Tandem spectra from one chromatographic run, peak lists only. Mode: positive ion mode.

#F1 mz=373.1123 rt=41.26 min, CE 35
205.1800 ... 131
211.1466 ... 390
247.1834 ... 168
253.0780 ... 126
271.0482 ... 139
282.2484 ... 140
283.1528 ... 207
286.2618 ... 153
292.2369 ... 196
301.2793 ... 122
310.3087 ... 256
312.2253 ... 212
345.3306 ... 128
354.3130 ... 999
355.2471 ... 655
358.2155 ... 333
363.1298 ... 205
364.1363 ... 166

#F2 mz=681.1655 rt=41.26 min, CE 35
271.0790 ... 712
433.1540 ... 999
475.2751 ... 36
519.1857 ... 538
595.1369 ... 519
637.1410 ... 120
663.3456 ... 108

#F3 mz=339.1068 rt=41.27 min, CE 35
119.0070 ... 37
146.9705 ... 999
321.2416 ... 86

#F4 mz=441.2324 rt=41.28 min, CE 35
129.1577 ... 34
146.9911 ... 54
193.0186 ... 999
276.1097 ... 84
279.1210 ... 54
308.2812 ... 38
308.9941 ... 179
395.1947 ... 23
397.3040 ... 58
400.1384 ... 29
405.2102 ... 26
422.3425 ... 37
423.2555 ... 263

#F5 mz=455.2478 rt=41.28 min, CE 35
142.9788 ... 104
160.9223 ... 159
178.9777 ... 63
207.1889 ... 129
275.1142 ... 159
282.2678 ... 182
287.0405 ... 149
289.2584 ... 69
293.0932 ... 296
304.9706 ... 81
322.9099 ... 288
393.6590 ... 90
409.2520 ... 123
411.3211 ... 659
419.3752 ... 122
436.4732 ... 155
437.2278 ... 999
446.0358 ... 107

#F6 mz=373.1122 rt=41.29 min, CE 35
151.0847 ... 47
178.1581 ... 57
201.2393 ... 47
209.2652 ... 48
247.0890 ... 106
267.2135 ... 53
269.2203 ... 135
311.2593 ... 79
312.1710 ... 54
319.0362 ... 43
327.2431 ... 114
336.7350 ... 148
342.1855 ... 48
343.1460 ... 62
349.7465 ... 45
354.3289 ... 471
355.2964 ... 999
363.6772 ... 282

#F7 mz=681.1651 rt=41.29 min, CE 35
271.0963 ... 730
433.1658 ... 999
475.2153 ... 28
519.2520 ... 435
595.2255 ... 495
637.2835 ... 102
663.3649 ... 91

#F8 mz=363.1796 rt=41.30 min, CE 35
164.9490 ... 61
201.1231 ... 80
231.0906 ... 84
241.0629 ... 82
259.2521 ... 114
261.2734 ... 70
274.9810 ... 126
299.3403 ... 85
303.3009 ... 129
307.0415 ... 59
309.1866 ... 85
317.3253 ... 181
319.3430 ... 118
327.2446 ... 62
331.2543 ... 304
333.2001 ... 373
335.2054 ... 327
345.1647 ... 999

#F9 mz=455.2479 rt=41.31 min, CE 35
143.0470 ... 84
160.8485 ... 107
207.1256 ... 131
275.2137 ... 189
282.3498 ... 75
287.1552 ... 171
289.1288 ... 94
293.0956 ... 367
305.1609 ... 140
322.7830 ... 173
351.2351 ... 86
388.7039 ... 69
393.3488 ... 69
411.2792 ... 565
419.0528 ... 109
436.5219 ... 178
437.2110 ... 999
446.2655 ... 82

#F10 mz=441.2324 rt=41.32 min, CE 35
129.1118 ... 48
146.8236 ... 116
192.9899 ... 999
235.1132 ... 26
276.0857 ... 57
278.1495 ... 32
279.0343 ... 73
294.9559 ... 21
301.0264 ... 21
309.0680 ... 190
397.3130 ... 67
399.9593 ... 70
422.2998 ... 73
423.1972 ... 455

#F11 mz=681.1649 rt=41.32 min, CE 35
271.1568 ... 759
433.1546 ... 999
475.2341 ... 26
501.2698 ... 23
519.2310 ... 487
595.1489 ... 513
637.2549 ... 109
663.2809 ... 83

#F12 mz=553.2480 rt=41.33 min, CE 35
214.2404 ... 150
287.0787 ... 144
301.0178 ... 154
345.1523 ... 268
346.1721 ... 250
387.2923 ... 331
391.0016 ... 232
405.3672 ... 531
415.4039 ... 126
423.2991 ... 639
435.3828 ... 109
492.9765 ... 325
506.8262 ... 207
509.3506 ... 121
517.1475 ... 145
520.8469 ... 183
534.8051 ... 999
535.4806 ... 920

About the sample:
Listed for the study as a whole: Petroselinum crispum, blank sample
Mass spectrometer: LTQ-FT (Thermo Fisher Scientific)
This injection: cultivar: Paramount; tissue: shoot; treatment: cultivation shelf grown, 15N labeled; organism: Petroselinum crispum
Dataset: LC-MS analysis of parsley
Repository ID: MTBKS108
